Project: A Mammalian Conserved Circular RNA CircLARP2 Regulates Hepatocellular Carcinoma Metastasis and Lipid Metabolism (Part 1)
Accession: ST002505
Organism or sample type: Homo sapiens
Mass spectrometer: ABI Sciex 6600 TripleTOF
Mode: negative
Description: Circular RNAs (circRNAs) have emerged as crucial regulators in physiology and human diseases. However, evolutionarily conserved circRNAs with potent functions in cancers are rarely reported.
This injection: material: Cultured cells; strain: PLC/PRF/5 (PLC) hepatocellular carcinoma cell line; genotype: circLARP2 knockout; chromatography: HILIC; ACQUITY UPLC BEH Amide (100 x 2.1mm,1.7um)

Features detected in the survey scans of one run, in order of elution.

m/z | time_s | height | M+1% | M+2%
233.155 | 122 | 2.2e3 | - | -
715.506 | 122 | 1.9e3 | - | -
796.551 | 122 | 1.4e3 | - | -
701.532 | 122 | 1.3e3 | - | -
187.044 | 122 | 1.6e3 | - | -
291.099 | 122 | 1.2e3 | - | -
699.496 | 122 | 1.2e3 | - | -
788.544 | 123 | 2.6e3 | - | -
740.522 | 123 | 2.3e3 | - | -
802.592 | 123 | 1.7e3 | 54 | -
778.556 | 123 | 1.1e3 | - | -
143.072 | 123 | 1.1e3 | - | -
730.546 | 124 | 3.6e3 | - | -
281.249 | 124 | 1.1e3 | - | -
792.561 | 124 | 3.9e3 | - | -
852.581 | 124 | 1.8e3 | 54 | 26
265.146 | 124 | 1.3e3 | - | -
750.547 | 124 | 1.3e3 | - | -
789.530 | 124 | 1.3e3 | - | -
793.543 | 125 | 2.9e3 | - | -
385.252 | 126 | 5.5e3 | - | -
772.577 | 126 | 2.1e3 | - | -
203.033 | 126 | 1.7e3 | - | -
265.047 | 126 | 1.4e3 | - | -
419.071 | 126 | 1.3e3 | - | -
794.548 | 127 | 4.0e3 | 43 | -
883.537 | 127 | 3.7e3 | 54 | -
77.039 | 127 | 3.5e3 | - | -
880.612 | 127 | 2.4e3 | 58 | 23
477.111 | 127 | 1.9e3 | 30 | -
435.285 | 127 | 1.7e3 | - | -
887.563 | 127 | 1.6e3 | - | -
399.268 | 127 | 1.4e3 | 29 | -
673.479 | 127 | 1.1e3 | - | -
739.515 | 127 | 1.1e3 | - | -
690.507 | 127 | 2.4e3 | - | -
249.063 | 127 | 2.2e3 | - | -
94.980 | 127 | 2.1e3 | - | -
702.538 | 127 | 2.0e3 | - | -
689.499 | 127 | 1.6e3 | - | -
509.135 | 127 | 1.4e3 | 34 | -
146.965 | 127 | 1.2e3 | - | -
885.550 | 128 | 4.7e3 | - | -
386.255 | 128 | 1.5e3 | - | -
173.118 | 129 | 3.3e3 | 17 | -
137.082 | 129 | 1.7e3 | - | -
169.097 | 130 | 2.9e3 | - | -
128.050 | 130 | 2.2e3 | - | -
451.096 | 130 | 1.8e3 | - | -
149.060 | 130 | 1.1e3 | - | -
170.997 | 131 | 7.0e3 | - | -
761.581 | 131 | 2.8e3 | - | -
762.531 | 131 | 2.5e3 | 48 | -
886.555 | 131 | 2.4e3 | - | -
765.531 | 131 | 1.8e3 | - | -
291.099 | 131 | 1.6e3 | - | -
699.225 | 131 | 1.4e3 | - | -
731.244 | 131 | 1.3e3 | 28 | -
736.519 | 131 | 1.1e3 | - | -
409.272 | 132 | 3.2e3 | - | -
447.120 | 132 | 2.0e3 | 30 | -
475.112 | 132 | 1.5e3 | 33 | -
234.065 | 132 | 1.5e3 | - | -
753.229 | 132 | 1.2e3 | 56 | -
149.059 | 132 | 1.2e3 | - | -
450.094 | 133 | 7.3e3 | - | -
87.009 | 133 | 6.6e3 | - | -
687.545 | 133 | 4.2e3 | - | -
721.197 | 133 | 3.2e3 | 47 | 20
423.075 | 133 | 2.1e3 | - | -
228.160 | 133 | 1.3e3 | - | -
387.104 | 133 | 1.2e3 | - | -
146.026 | 133 | 1.1e3 | - | -
443.089 | 133 | 2.3e3 | 33 | -
194.046 | 133 | 2.3e3 | - | -
822.564 | 133 | 1.2e3 | - | -
415.093 | 134 | 5.2e3 | 23 | 11
689.173 | 134 | 3.4e3 | 39 | 22
367.115 | 134 | 3.4e3 | - | -
334.092 | 134 | 2.7e3 | - | -
171.058 | 134 | 2.0e3 | - | -
428.110 | 134 | 1.5e3 | 29 | -
699.215 | 134 | 1.4e3 | 46 | -
391.049 | 135 | 4.0e3 | 24 | 35
355.071 | 135 | 2.0e3 | 24 | -
255.113 | 136 | 2.7e3 | - | -
874.593 | 137 | 1.7e3 | - | -
803.593 | 137 | 1.5e3 | - | -
225.113 | 137 | 1.1e3 | - | -
800.565 | 138 | 2.3e3 | 66 | -
884.536 | 138 | 1.6e3 | - | -
217.005 | 138 | 1.2e3 | - | -
848.586 | 138 | 5.7e3 | 56 | 66
76.970 | 138 | 2.4e3 | - | -
876.614 | 138 | 2.2e3 | 54 | -
250.141 | 138 | 1.1e3 | - | -
850.602 | 139 | 4.3e3 | 50 | 55
824.584 | 139 | 3.3e3 | 61 | -
890.590 | 139 | 3.1e3 | 57 | -
849.583 | 139 | 2.6e3 | - | -
